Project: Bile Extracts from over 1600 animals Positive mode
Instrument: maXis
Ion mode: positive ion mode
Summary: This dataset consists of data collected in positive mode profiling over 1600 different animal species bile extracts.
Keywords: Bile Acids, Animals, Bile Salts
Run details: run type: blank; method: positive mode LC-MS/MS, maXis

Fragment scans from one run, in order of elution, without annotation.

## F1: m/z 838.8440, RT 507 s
146.9791|71
158.9635|61
168.0830|38
184.0723|1000
200.9454|76
216.9243|47
226.9492|275
294.9348|174
328.8912|39
336.9141|41
336.9349|49
362.8643|61
362.9206|205
394.8848|37
430.9078|165
431.9172|65
472.9121|45
498.8177|49
498.9115|63
566.9017|70
654.5921|58
777.5775|61
778.5881|84
779.5823|70
779.6423|85
835.6666|108
836.6796|64
837.1897|118

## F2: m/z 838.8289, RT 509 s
146.9843|100
158.9515|44
184.0742|1000
200.9564|112
216.9259|63
226.9516|511
227.9588|60
294.9367|94
362.8008|59
362.8539|42
362.9244|182
363.9466|51
378.9241|61
430.8145|61
430.9159|186
431.9188|46
472.9047|53
478.8651|46
498.8493|53
654.6087|76
776.6346|50
777.5490|48
777.5877|54
778.5821|120
779.5518|51
779.6143|82
835.6590|78
837.2036|241

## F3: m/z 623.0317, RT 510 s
158.9678|69
167.9999|88
200.9559|126
216.9236|170
226.9550|188
245.9427|65
287.9450|82
289.9301|120
290.9286|67
292.9257|72
311.9488|102
331.9601|138
351.9581|100
393.9658|336
395.9586|104
413.9800|170
415.9757|218
455.9871|234
456.9825|89
457.9895|91
475.9943|299
477.9861|332
478.9959|90
540.0014|1000
541.0108|75
557.9826|283
558.0214|307
623.0317|853

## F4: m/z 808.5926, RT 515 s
146.9813|206
158.9650|52
184.0735|1000
185.0714|47
200.9506|168
226.9506|85
336.9329|47
608.8852|31
622.5615|31
624.5671|63
625.5093|42
625.5582|30
748.5663|49
749.5415|35
805.5721|31
808.6023|33

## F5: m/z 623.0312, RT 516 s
158.9736|64
200.9528|72
216.9251|156
218.9174|65
226.9498|102
269.9345|66
270.9720|78
289.9449|99
290.9249|72
291.9365|76
331.9575|135
351.9564|199
353.9524|65
391.9799|72
393.9672|276
395.9314|64
413.9734|170
415.9747|164
455.9353|114
455.9948|282
475.9888|244
477.9911|464
493.9988|65
539.9133|108
540.0021|1000
541.0081|235
558.0264|393
623.0347|829

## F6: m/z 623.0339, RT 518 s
204.9694|131
216.9228|259
226.9489|198
247.9382|104
287.9497|222
289.9465|124
290.9237|171
291.9364|121
331.9408|122
340.3599|96
351.9307|129
353.9503|82
391.9696|105
393.9719|301
395.9670|88
411.9656|102
413.9532|115
413.9837|138
415.9732|310
455.9908|241
457.9690|106
475.9352|82
475.9882|285
477.9856|334
539.9999|1000
540.9847|105
558.0114|396
623.0334|879

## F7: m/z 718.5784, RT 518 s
174.9505|51
184.0715|1000
200.9490|93
226.9191|30
226.9473|59
242.9364|44
270.9723|33
310.9313|102
336.9307|36
378.9138|111
446.8911|57

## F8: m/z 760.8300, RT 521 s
98.9876|37
158.9662|54
184.0218|33
184.0723|1000
185.0766|62
200.9538|173
216.9227|176
218.9263|37
226.9528|349
294.9109|32
352.8169|34
352.9014|37
378.9229|38
580.4982|35

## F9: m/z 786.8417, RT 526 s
123.1211|37
146.9831|44
158.9651|46
174.9532|46
184.0727|1000
185.0786|82
200.9528|135
226.9484|84
242.9375|69
310.8262|34
310.9292|125
378.9164|83
666.8571|36
783.5737|32

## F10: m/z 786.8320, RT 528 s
146.9786|31
174.9522|106
184.0003|33
184.0723|1000
185.0683|63
200.9508|168
226.9504|138
242.9358|71
244.9802|116
270.9807|41
310.9334|174
311.9389|31
336.9233|32
378.9182|114
446.9050|47
448.8026|31

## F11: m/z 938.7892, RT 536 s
134.9986|80
158.9544|158
160.0412|59
200.9508|221
201.9630|75
216.9277|165
226.9497|1000
268.9351|73
270.9761|68
294.9461|56
310.9308|73
326.8978|88
327.8847|56
336.9285|164
362.9217|195
394.8898|129
396.7415|59
404.9106|65
422.8879|65
430.9149|156
462.8802|53
464.9096|66
472.8800|72
528.8597|61
530.6949|56
599.8635|78
694.7370|55
704.8378|55

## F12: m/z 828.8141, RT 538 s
125.0063|73
134.9887|64
146.9846|65
158.9423|64
158.9641|218
184.0728|948
185.0783|96
200.9520|414
216.9208|125
216.9426|163
217.9497|92
218.9131|81
226.9085|99
226.9496|1000
284.8819|58
294.9501|132
310.9250|61
336.9247|65
352.9040|331
362.9216|114
388.8347|68
418.8087|64
420.8689|153
420.9020|105
422.8822|75
422.9426|83
430.9128|87
488.8250|70

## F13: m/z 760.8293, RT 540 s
104.1127|78
158.9674|211
184.0739|732
185.0811|69
200.9514|391
216.9231|545
218.9256|167
226.9012|70
226.9496|1000
268.8374|55
282.9565|68
294.9260|65
332.1914|57
336.8848|69
336.9217|57
352.8549|71
352.8920|132
354.9076|62
360.8429|59
376.8199|55
380.9191|57
420.8212|64
420.8805|81
421.8291|79
422.8852|85
430.9062|59
430.9245|81
673.4599|66

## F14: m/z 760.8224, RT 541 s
148.9377|52
158.9650|208
184.0731|422
185.0305|57
185.0696|63
200.9517|425
216.9221|495
218.9200|130
226.9064|73
226.9486|1000
227.9444|54
228.9636|48
286.9680|48
294.9305|65
303.1859|52
336.9420|62
352.7966|78
352.8968|174
354.8656|51
362.9290|83
420.8847|136
421.9016|70
422.8787|59
486.7883|49
488.7931|59
608.8967|78
634.7928|52

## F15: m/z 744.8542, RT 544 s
135.0039|45
158.9632|84
174.9523|56
181.9561|30
184.0732|194
200.9516|1000
201.9523|48
226.9176|39
226.9468|198
270.9860|81
320.8702|63
336.8522|51
336.9264|312
338.9344|31
404.9157|65
472.9047|41

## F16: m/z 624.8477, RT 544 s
158.9632|61
200.9494|67
216.9259|129
218.9216|38
226.9460|88
311.2971|62
340.3579|36
393.9664|45
415.9613|34
455.9968|58
475.9903|46
477.9834|63
539.9199|34
540.0024|174
558.0103|69
559.0020|32
622.0299|1000
623.0298|167

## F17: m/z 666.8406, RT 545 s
137.0482|56
158.9634|353
190.9384|57
200.9503|1000
201.9512|50
202.9338|54
226.9494|603
250.8698|50
311.2445|61
311.2970|146
326.8928|66
336.9209|78
393.8793|57
394.8883|58

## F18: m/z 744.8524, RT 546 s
135.0025|87
158.9494|58
158.9657|91
184.0701|182
185.0739|36
200.9510|1000
202.9616|39
216.9226|58
218.9156|43
226.9033|41
226.9549|199
247.2456|46
264.2747|33
268.9329|46
270.9765|168
294.9394|44
310.9286|47
320.8593|101
336.8934|59
336.9274|286
342.8607|38
392.9094|35
404.8212|39
404.9082|126
446.7874|33
587.4195|33
608.7823|35
624.8070|33

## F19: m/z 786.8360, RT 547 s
158.9632|130
174.9515|283
184.0349|110
184.0743|1000
185.0739|60
190.9198|114
200.9520|339
216.8878|64
216.9181|118
218.9100|64
226.9513|358
242.9374|108
243.9422|117
244.9753|81
265.1751|54
301.2870|51
310.8178|51
310.8484|85
310.9266|321
320.8719|99
336.9196|56
378.9126|328
380.9298|50
380.9551|106
404.9097|54
446.7993|91
446.8990|67
448.9508|64

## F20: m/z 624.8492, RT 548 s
158.9625|64
184.8914|30
200.9469|63
216.9237|194
226.9527|197
247.9360|38
311.2990|43
331.9545|32
340.3465|37
393.9426|38
393.9696|41
415.9812|62
416.9522|31
455.9703|52
475.9884|71
476.9905|31
477.9905|72
540.0101|174
541.0157|66
558.0048|48
622.0240|1000
622.8649|39
623.0305|186

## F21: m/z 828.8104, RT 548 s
104.1131|63
158.9621|218
184.0731|506
200.9549|243
216.8901|100
216.9173|218
218.9198|125
226.9526|1000
227.9535|99
254.8994|66
284.9132|69
285.9239|67
286.9682|67
294.9402|144
336.9268|105
352.8380|86
352.8998|319
354.9080|69
362.9130|145
420.7985|71
420.8919|192
422.8683|67
422.9382|73
488.8539|127
488.8877|87
490.8035|65
556.8766|90
682.8272|67

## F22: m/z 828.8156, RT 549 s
129.9877|90
158.9605|190
174.9496|68
184.0737|635
185.0782|135
200.9473|281
208.9052|64
216.8856|155
216.9235|446
218.9213|158
226.9500|1000
244.9838|118
284.9211|67
294.9408|79
336.9267|101
352.8994|327
354.8061|67
354.9083|87
358.9051|60
362.9184|87
420.8421|58
420.8936|112
421.9078|73
430.9073|90
488.8126|95
488.8556|102
556.7583|63
558.8753|78

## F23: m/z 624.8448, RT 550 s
125.9928|34
158.9641|136
200.9531|133
216.9220|283
218.9500|30
226.9516|333
248.9808|33
311.2801|52
311.9369|30
331.9562|62
340.3617|63
341.3691|35
349.9612|30
393.9636|88
413.9763|32
415.9614|45
455.9873|82
457.9767|31
475.9857|83
477.9809|102
539.9952|155
541.0140|48
557.9587|31
558.0200|87
621.8715|38
622.0319|1000
623.0336|211

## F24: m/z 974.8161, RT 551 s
135.0076|75
158.9701|188
200.9518|234
211.1000|54
216.9199|74
218.9247|87
226.8930|86
226.9517|1000
227.0965|64
294.9122|80
294.9393|76
336.8960|73
336.9208|141
362.8872|160
362.9252|422
378.9141|60
430.8549|82
430.9154|298
431.9074|51
436.8543|53
446.9047|56
498.9029|96
560.7797|58
581.7320|78
972.7794|51

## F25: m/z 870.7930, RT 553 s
158.9617|284
200.9541|294
216.9294|95
226.9512|1000
268.9380|61
270.9852|53
294.9423|132
310.9256|86
326.9034|70
328.8457|63
328.8957|51
336.9280|234
337.9247|64
362.9282|219
378.9240|89
394.8965|106
396.9204|56
404.9085|61
420.8887|69
430.8631|68
430.9177|106
462.8401|66
533.3023|50
540.8748|49
598.8459|56
752.6953|51
804.5697|49
867.7255|74

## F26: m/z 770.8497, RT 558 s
158.9612|169
184.0739|113
200.9504|194
216.9201|61
218.9158|37
226.9495|1000
227.9577|50
294.9369|95
362.9261|139
368.8655|35
430.9040|72

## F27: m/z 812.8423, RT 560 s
134.0181|102
135.0042|82
146.9821|97
158.9655|63
174.9447|115
184.0713|386
200.9527|1000
201.9595|56
216.9250|69
218.9323|85
226.9488|458
270.9833|270
272.0297|53
336.8492|46
336.9297|458
352.8326|53
362.9370|81
404.8996|111
405.0667|57
405.8913|76
411.2262|49
420.8054|50
430.9005|49
472.9040|49
540.8978|75

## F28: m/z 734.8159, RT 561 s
134.0109|54
134.9976|159
158.9652|398
166.9256|53
184.0702|144
190.9316|121
200.9509|459
216.9171|74
218.9148|51
226.9459|1000
236.9096|55
242.9363|54
268.9419|53
270.9500|64
270.9813|68
325.1409|50
326.8130|70
326.9027|117
336.9143|68
362.8962|64
362.9317|58
371.1665|53
392.8719|85
394.8961|67
410.8758|53
462.2888|54

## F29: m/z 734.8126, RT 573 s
135.0073|47
158.9633|290
184.0766|86
190.9386|83
200.9510|530
202.9877|60
216.9172|47
218.9242|73
226.9496|1000
227.9396|47
252.8853|47
258.8924|44
270.9753|68
294.9414|80
300.8912|47
336.8848|48
336.9184|65
352.8955|51
362.9186|55
396.9321|57
430.9073|65
467.0862|45
607.5120|46
673.4934|45
692.5345|66
732.4479|45

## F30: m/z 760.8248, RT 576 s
124.9706|30
134.9992|34
157.0259|31
158.9639|154
184.0727|114
190.9211|30
200.9532|135
216.9207|329
218.9184|142
226.9523|1000
227.9515|30
270.9890|33
286.9641|34
292.9524|33
294.9408|64
297.9858|33
299.0528|33
352.8105|43
352.9021|144
354.8699|61
354.9052|30
362.9203|67
420.8845|64
421.8989|54
479.2436|30

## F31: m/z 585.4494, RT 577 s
107.9680|38
135.0069|69
158.9594|189
174.9591|56
175.0325|45
176.0625|93
184.8907|70
200.9498|43
226.9256|60
226.9502|154
244.8433|43
244.9752|78
252.8770|47
283.0859|44
333.1656|49
529.3721|73
530.3804|42
585.4500|1000

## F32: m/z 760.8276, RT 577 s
140.0703|30
158.9620|234
184.0693|51
200.9483|119
204.9863|31
216.9199|394
217.9218|33
218.1096|31
218.8716|32
218.9207|131
225.0786|30
226.9083|32
226.9520|1000
227.9509|39
286.9665|38
294.9383|82
352.8995|169
354.9051|66
362.9020|51
382.2070|35
420.7933|35
420.8398|46
420.8720|102
472.8418|32
544.2230|31
645.5112|34
673.4740|37
758.6432|34

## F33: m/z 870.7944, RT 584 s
158.9651|129
174.9573|47
200.9543|242
216.9131|89
226.9526|1000
227.9070|45
227.9561|68
236.9860|42
269.9877|54
273.1675|42
321.2478|50
326.8990|65
328.9012|50
329.9023|42
336.9250|94
362.9095|105
362.9319|164
377.2848|42
392.8775|78
394.8834|120
395.8669|42
404.9181|57
430.9236|142
433.0307|43
463.0287|44
867.6891|110
870.7888|86

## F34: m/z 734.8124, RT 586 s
134.9739|43
135.0021|143
158.9641|245
200.9516|407
218.9061|37
226.8996|39
226.9535|1000
227.9342|38
227.9600|55
243.9594|39
256.9704|88
269.9930|47
270.9803|146
285.9179|38
294.9353|92
314.0935|41
326.8657|51
362.9158|111
430.8980|52
464.9733|54
673.5231|38
731.5430|37

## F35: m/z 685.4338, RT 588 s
685.4342|1000

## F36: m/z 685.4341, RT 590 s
685.4338|1000

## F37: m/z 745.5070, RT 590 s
135.0034|53
158.9631|78
165.0198|37
184.0627|37
200.9513|1000
202.9969|38
216.9240|55
226.8833|55
226.9538|217
270.9417|45
270.9830|144
336.8520|44
336.9236|340
337.0588|35
386.8954|45
404.9141|133
472.8895|36
685.3503|39
685.4465|87
686.4368|54

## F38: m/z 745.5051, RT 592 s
135.0004|111
153.0592|42
158.9635|158
184.0714|55
190.9132|39
198.9846|48
200.9517|1000
201.9205|56
226.9095|60
226.9521|218
268.2094|39
268.9183|40
270.9715|155
318.9830|40
336.8847|70
336.9339|212
337.9238|65
386.7546|39
404.9087|163
406.9525|42
417.3348|40
472.8831|48
675.5519|43
685.4324|57
743.5403|38
743.6085|41

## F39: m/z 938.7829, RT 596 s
158.9669|210
200.9569|160
205.0638|49
216.9204|137
226.9525|1000
254.2565|53
278.1745|55
294.9376|81
295.9736|62
326.8970|95
328.9585|49
336.9056|99
352.9023|61
354.9008|48
362.8828|51
362.9287|298
394.8881|106
396.8797|68
420.8701|77
430.9235|198
462.8472|66
472.8899|53
498.8761|79
528.8568|49
608.8726|53
634.8601|52
870.7797|50
936.6129|57

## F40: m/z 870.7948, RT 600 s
134.9984|119
158.9639|211
200.9459|245
218.9129|50
226.9023|59
226.9503|1000
257.9653|45
259.0325|47
270.9828|95
310.9198|69
324.8920|57
326.9265|52
336.9150|68
356.9016|48
362.9343|148
392.8826|69
394.8721|79
404.9030|81
422.8860|45
430.9095|178
551.4857|47
557.9116|51
662.4806|48
799.6633|122
800.6825|105
868.7390|48

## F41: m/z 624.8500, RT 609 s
135.0025|37
158.9631|151
200.9547|97
216.9221|335
218.9245|63
226.9483|344
245.9311|40
267.9463|37
288.0222|33
289.9326|46
291.9222|51
311.2961|53
331.9410|50
371.9798|34
393.9595|52
395.9732|32
413.9711|57
415.9752|60
457.9567|41
476.0082|55
477.9507|33
478.0013|113
478.9933|35
540.0092|326
558.0080|82
621.8845|42
622.0345|1000
623.0367|234

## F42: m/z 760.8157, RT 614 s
158.9642|333
184.0721|118
200.9507|182
216.9234|602
218.8845|68
218.9193|46
226.8841|42
226.9531|1000
227.9567|135
243.9388|59
284.9101|73
294.9207|60
352.8931|167
353.9269|42
362.9186|42
404.8390|47
420.8643|86
422.8766|43
491.0250|42
691.4752|54
757.6630|68

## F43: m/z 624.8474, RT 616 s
148.9347|60
158.9652|160
167.9996|36
200.9463|103
216.9215|213
226.9510|323
285.1169|36
336.9285|41
340.3527|45
351.9769|31
352.9117|36
393.9637|34
413.9713|49
455.9863|71
477.9903|124
540.0128|138
558.0093|68
621.8925|37
622.0312|1000
623.0248|196

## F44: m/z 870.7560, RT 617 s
158.9661|141
162.0510|49
200.9498|198
226.8849|60
226.9523|1000
228.9547|114
270.9619|64
270.9784|64
285.2249|49
326.8945|54
336.9269|78
362.9266|173
406.9200|66
420.8781|71
430.9109|187
432.9236|50
460.8751|54
528.8682|85
545.4132|78
549.4663|68
585.4293|59
615.4368|68
799.6819|159
800.6209|95
800.6681|231
801.6307|62
867.7604|56
870.7460|105

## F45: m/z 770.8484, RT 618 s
158.9438|46
158.9646|125
226.9497|1000
294.9315|106
362.9201|126
430.9048|58

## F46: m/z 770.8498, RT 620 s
158.9625|197
226.9516|1000
294.9362|59
362.9218|140
430.9093|59

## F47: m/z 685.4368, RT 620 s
134.9818|54
158.9599|152
216.9242|135
226.9540|179
346.9974|54
347.1874|45
685.4394|1000

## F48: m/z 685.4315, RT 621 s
109.0812|57
158.9617|57
200.9442|73
216.9221|78
226.9574|153
285.0189|68
294.9303|67
302.9568|47
547.4213|66
617.5256|61
685.4248|1000

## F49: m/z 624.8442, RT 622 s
125.9956|70
158.9595|94
162.0503|33
200.9510|156
216.9208|141
218.9232|85
226.9161|47
226.9478|242
248.9668|44
287.9515|38
311.2928|36
331.9569|41
340.3461|40
393.9701|40
413.9742|66
415.9638|43
475.9826|58
477.9370|53
477.9890|68
494.0081|32
539.9224|32
540.0078|183
558.0153|37
621.8887|80
622.0234|1000
623.0159|191

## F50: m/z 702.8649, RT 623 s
158.9649|270
226.9503|1000
294.9430|45
362.9248|103

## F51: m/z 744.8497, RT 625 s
121.0980|45
134.9987|163
162.0509|65
174.9540|57
184.0789|52
200.9502|1000
202.9943|54
216.9178|60
226.9505|122
268.9422|43
270.9747|144
271.9874|64
294.9379|54
336.9240|207
377.2405|46
404.8809|63
404.9102|178
